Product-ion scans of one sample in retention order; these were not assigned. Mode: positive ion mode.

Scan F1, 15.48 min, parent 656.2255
656.2306 / 19%
641.4662 / 3%
512.1903 / 7%
448.1189 / 17%
417.0401 / 29%
381.3658 / 39%
372.1039 / 21%
355.0678 / 69%
327.1906 / 58%
327.1530 / 28%
167.0533 / 100%
158.9651 / 10%
89.0542 / 83%

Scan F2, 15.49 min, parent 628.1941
447.1191 / 10%
445.1173 / 17%
430.0871 / 9%
429.0863 / 18%
373.1016 / 20%
372.1046 / 10%
371.0992 / 100%
358.0654 / 14%
357.0679 / 13%
356.0699 / 51%
355.0685 / 67%
341.0168 / 33%
297.0800 / 31%
281.0536 / 17%
266.9955 / 33%
223.0624 / 62%
149.0438 / 11%
117.0902 / 16%

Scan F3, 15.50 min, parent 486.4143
384.9471 / 15%
263.1135 / 20%
183.0344 / 3%
130.9179 / 17%
95.0839 / 19%
73.0466 / 100%
73.0268 / 28%
61.0294 / 34%
59.0314 / 9%

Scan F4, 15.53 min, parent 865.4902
865.4917 / 100%
848.8386 / 14%
824.5710 / 13%
819.4805 / 3%
772.5140 / 1%
772.4550 / 15%
447.2309 / 8%
387.2749 / 19%
184.0708 / 10%

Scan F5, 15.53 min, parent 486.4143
473.2543 / 41%
469.2993 / 35%
415.0615 / 16%
415.0085 / 22%
401.4609 / 13%
400.9821 / 100%
327.1924 / 16%
300.8705 / 18%
281.0481 / 36%
215.1602 / 18%
201.1144 / 40%
183.0998 / 14%
153.0883 / 6%
151.0962 / 44%
107.0678 / 58%
73.0573 / 6%
73.0467 / 47%

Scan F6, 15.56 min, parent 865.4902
865.4920 / 100%
850.1056 / 13%
793.4650 / 9%
777.4977 / 6%
773.4845 / 19%
732.9517 / 4%
611.0632 / 3%
320.2579 / 10%

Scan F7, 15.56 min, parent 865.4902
865.4908 / 100%
820.4930 / 10%
776.5513 / 9%
776.5024 / 43%
775.4922 / 9%
751.1179 / 4%
730.4979 / 24%
722.7890 / 2%
623.0587 / 9%
489.3311 / 9%
447.2340 / 26%
419.3515 / 19%
402.0027 / 6%
327.0002 / 26%
89.0612 / 15%

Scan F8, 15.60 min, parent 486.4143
385.9534 / 44%
385.1153 / 3%
384.9550 / 26%
369.9314 / 5%
356.9193 / 14%
331.1434 / 8%
327.9641 / 8%
326.9673 / 24%
325.9539 / 7%
265.0179 / 18%
248.9909 / 5%
207.0306 / 4%
147.0650 / 53%
146.0943 / 4%
73.0467 / 100%
57.0697 / 12%

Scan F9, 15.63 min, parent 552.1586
536.9745 / 50%
535.9672 / 22%
535.3700 / 13%
402.9829 / 35%
400.9794 / 39%
384.9519 / 69%
338.2742 / 42%
335.2093 / 86%
298.3114 / 28%
238.0793 / 30%
225.9547 / 19%
209.0258 / 48%
208.9265 / 17%
199.0938 / 15%
119.0830 / 5%
89.0607 / 35%
73.0466 / 100%
70.0663 / 79%

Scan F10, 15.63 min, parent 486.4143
384.9536 / 38%
340.1217 / 3%
326.9662 / 26%
265.0271 / 3%
205.0161 / 8%
201.0963 / 10%
191.0035 / 4%
149.0440 / 8%
148.0698 / 7%
147.0793 / 12%
147.0670 / 23%
142.0787 / 7%
83.0498 / 6%
74.0458 / 6%
73.0474 / 100%
55.0541 / 4%

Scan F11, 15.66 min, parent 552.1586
521.4186 / 10%
508.2427 / 31%
456.2360 / 32%
454.3967 / 31%
450.9646 / 50%
446.9295 / 10%
299.0064 / 28%
283.1744 / 41%
268.0309 / 34%
217.1811 / 60%
141.1136 / 100%
112.0855 / 22%
97.0997 / 55%

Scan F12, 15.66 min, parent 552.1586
463.9422 / 66%
462.9520 / 14%
415.9466 / 23%
402.9807 / 6%
336.1182 / 15%
287.7094 / 33%
140.0612 / 100%
97.1025 / 27%
89.0604 / 28%
81.8852 / 32%
73.0463 / 15%
73.0314 / 12%

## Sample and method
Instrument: 6545 Q-TOF LC/MS
Run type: blank
Data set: Dataset Creation from GNPS Molcular Networking
Tags: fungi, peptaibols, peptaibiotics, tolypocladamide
